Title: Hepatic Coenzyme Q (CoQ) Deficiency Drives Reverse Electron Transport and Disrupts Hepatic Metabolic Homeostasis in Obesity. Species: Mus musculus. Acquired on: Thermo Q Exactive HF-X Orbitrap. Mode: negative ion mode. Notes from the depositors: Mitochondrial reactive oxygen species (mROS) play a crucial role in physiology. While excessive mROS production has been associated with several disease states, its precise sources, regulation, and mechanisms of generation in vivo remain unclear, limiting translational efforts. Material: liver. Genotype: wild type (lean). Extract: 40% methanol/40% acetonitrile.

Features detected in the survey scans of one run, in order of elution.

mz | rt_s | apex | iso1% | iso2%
190.004 | 413 | 2.4e4 | - | -
448.989 | 413 | 2.3e4 | - | -
159.030 | 413 | 1.8e4 | - | -
493.032 | 413 | 1.7e4 | - | -
334.991 | 413 | 1.5e4 | - | -
232.014 | 414 | 6.6e4 | - | -
194.953 | 414 | 6.2e4 | - | -
373.008 | 414 | 5.6e4 | - | -
404.105 | 414 | 3.7e4 | - | -
114.017 | 414 | 3.5e4 | - | -
354.997 | 414 | 1.6e4 | - | -
237.007 | 414 | 1.5e4 | - | -
446.994 | 414 | 1.5e4 | - | -
195.151 | 415 | 5.4e4 | - | -
171.924 | 415 | 2.4e4 | - | -
153.934 | 415 | 2.4e4 | - | -
195.008 | 415 | 1.7e4 | - | -
249.987 | 415 | 1.7e4 | - | -
159.887 | 415 | 1.6e4 | - | -
182.940 | 415 | 1.4e4 | - | -
114.902 | 417 | 1.4e5 | - | -
200.054 | 417 | 1.4e5 | - | -
187.098 | 417 | 1.2e5 | - | -
114.920 | 417 | 8.5e4 | - | -
116.900 | 417 | 6.8e4 | - | -
215.950 | 417 | 6.8e4 | - | -
212.800 | 417 | 5.1e4 | - | -
116.899 | 417 | 4.8e4 | - | -
145.051 | 417 | 4.3e4 | - | -
171.039 | 417 | 3.9e4 | - | -
238.757 | 417 | 3.8e4 | - | -
217.948 | 417 | 2.6e4 | - | -
336.776 | 417 | 2.6e4 | - | -
458.910 | 417 | 2.1e4 | - | -
216.796 | 417 | 1.9e4 | - | -
258.957 | 417 | 1.8e4 | - | -
179.940 | 417 | 1.5e4 | - | -
94.975 | 417 | 1.4e4 | - | -
72.009 | 417 | 1.4e4 | - | -
256.809 | 417 | 1.4e4 | - | -
